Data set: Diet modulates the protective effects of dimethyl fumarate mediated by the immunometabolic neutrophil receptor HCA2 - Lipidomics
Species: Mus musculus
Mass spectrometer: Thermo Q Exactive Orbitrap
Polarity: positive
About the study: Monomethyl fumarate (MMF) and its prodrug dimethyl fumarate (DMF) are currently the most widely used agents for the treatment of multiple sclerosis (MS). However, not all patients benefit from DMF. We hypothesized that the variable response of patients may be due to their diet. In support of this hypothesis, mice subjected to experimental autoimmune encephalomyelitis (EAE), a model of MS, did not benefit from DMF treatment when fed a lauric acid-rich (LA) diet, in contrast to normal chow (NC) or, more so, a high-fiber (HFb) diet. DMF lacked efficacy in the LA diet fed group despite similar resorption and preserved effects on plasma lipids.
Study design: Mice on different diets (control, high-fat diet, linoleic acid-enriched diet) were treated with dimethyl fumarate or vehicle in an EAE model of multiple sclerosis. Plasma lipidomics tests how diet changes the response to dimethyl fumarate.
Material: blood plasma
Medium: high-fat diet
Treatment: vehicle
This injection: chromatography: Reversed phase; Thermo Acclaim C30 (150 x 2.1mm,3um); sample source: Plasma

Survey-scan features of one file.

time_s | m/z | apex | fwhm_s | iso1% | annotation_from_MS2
147 | 494.3220 | 7.8e7 | 16 | 28 |
147 | 1013.6527 | 1.3e7 | 10 | 51 |
150 | 1109.6492 | 2.4e7 | 13 | 65 |
150 | 1111.6656 | 2.3e7 | 13 | 55 |
150 | 566.3193 | 2.2e7 | 18 | 30 |
150 | 1037.6519 | 1.4e7 | 13 | 52 |
152 | 544.3374 | 1.1e9 | 15 | 32 | LPC 20:4, C28H50NO7P [M+H]+
152 | 1087.6675 | 1.4e8 | 12 | 59 |
152 | 1085.6496 | 3.5e7 | 19 | 59 |
152 | 526.3267 | 1.9e7 | 15 | 30 |
156 | 1063.6678 | 2.8e8 | 12 | 58 |
159 | 520.3373 | 2.4e9 | 15 | 30 |
159 | 1039.6676 | 5.0e8 | 15 | 58 |
159 | 502.3268 | 5.5e7 | 15 | 34 |
162 | 482.3217 | 1.4e7 | 15 | 25 |
162 | 1580.9778 | 1.3e7 | 12 | 117 |
165 | 455.2696 | 9.1e7 | 14 | 26 |
165 | 1061.6482 | 7.1e7 | 14 | 57 |
165 | 542.3183 | 4.6e7 | 14 | 29 | C26H50NO7P [M+Na]+
167 | 483.2450 | 1.4e7 | 14 | 23 |
173 | 1015.6607 | 2.4e7 | 26 | 48 |
173 | 1037.6474 | 1.9e7 | 11 | 54 |
175 | 570.3517 | 2.1e8 | 14 | 34 | C30H53NO7P+
175 | 546.3519 | 8.4e7 | 14 | 30 |
175 | 1065.6817 | 4.3e7 | 14 | 56 |
175 | 1087.6632 | 2.4e7 | 14 | 58 |
175 | 592.3333 | 1.4e7 | 14 | 33 |
178 | 518.3186 | 3.6e7 | 26 | 31 | C24H50NNaO7P+
181 | 869.8797 | 1.5e7 | 21 | 125 |
181 | 884.5549 | 1.3e7 | 29 | 130 |
184 | 1013.6486 | 8.2e7 | 21 | 54 | C48H100N2NaO14P2+
187 | 496.3371 | 2.5e9 | 12 | 26 | C24H51NO7P+
187 | 991.6674 | 7.5e8 | 12 | 56 | C48H101N2O14P2+
187 | 478.3266 | 7.5e7 | 12 | 27 |
187 | 1508.9792 | 3.3e7 | 12 | 101 |
187 | 1486.9971 | 1.7e7 | 12 | - |
187 | 1261.8161 | 1.3e7 | 9 | 89 |
194 | 1017.6827 | 1.7e8 | 15 | 58 |
194 | 1024.7262 | 4.7e7 | 13 | 56 |
194 | 1039.6645 | 4.2e7 | 15 | 59 |
